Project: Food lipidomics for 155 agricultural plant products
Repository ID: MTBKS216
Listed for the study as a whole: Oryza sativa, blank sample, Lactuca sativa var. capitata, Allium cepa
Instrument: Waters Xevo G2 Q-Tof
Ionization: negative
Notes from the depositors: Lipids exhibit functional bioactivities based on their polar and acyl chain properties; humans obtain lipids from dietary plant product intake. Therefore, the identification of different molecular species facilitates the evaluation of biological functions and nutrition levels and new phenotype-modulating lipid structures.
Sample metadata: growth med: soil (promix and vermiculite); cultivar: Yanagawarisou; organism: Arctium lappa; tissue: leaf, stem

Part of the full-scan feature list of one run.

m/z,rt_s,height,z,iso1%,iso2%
788.514,184,1.6e2,-,-,-
965.564,185,5.0e2,-,-,-
787.523,185,2.8e2,-,-,-
957.520,185,2.2e2,-,-,-
929.583,185,5.5e2,1,55,-
497.309,185,1.6e2,-,-,-
462.342,185,3.9e2,-,-,-
123.058,185,1.8e2,-,-,-
106.044,185,4.6e2,-,-,-
693.459,185,3.9e2,-,-,-
199.803,185,3.2e2,-,-,-
636.400,185,1.5e2,-,-,-
853.528,186,5.4e2,-,-,-
811.468,186,5.0e2,1,80,-
956.517,186,4.3e2,-,-,-
966.582,186,2.4e2,-,-,-
861.573,186,1.7e2,-,-,-
830.519,186,1.5e2,-,-,-
827.514,186,5.6e2,-,-,-
397.331,186,3.7e2,-,-,-
697.478,186,3.2e2,-,-,-
845.498,186,2.1e2,-,-,-
672.474,186,3.8e2,-,-,-
568.144,187,3.3e2,-,-,-
807.524,187,2.5e2,-,-,-
442.282,187,2.4e2,-,-,-
811.482,187,6.3e2,-,-,-
789.528,187,3.9e2,-,-,-
792.533,187,2.9e2,-,-,-
816.535,188,4.4e2,-,-,-
817.546,188,3.8e2,-,-,-
852.522,188,3.7e2,-,-,-
856.527,188,3.0e2,-,-,-
134.034,188,1.9e2,-,-,-
148.049,188,1.8e2,-,-,-
443.269,188,1.6e2,-,-,-
807.509,188,2.5e2,-,-,-
843.489,189,3.0e2,-,-,-
889.498,189,2.4e2,-,-,-
754.495,189,1.6e2,-,-,-
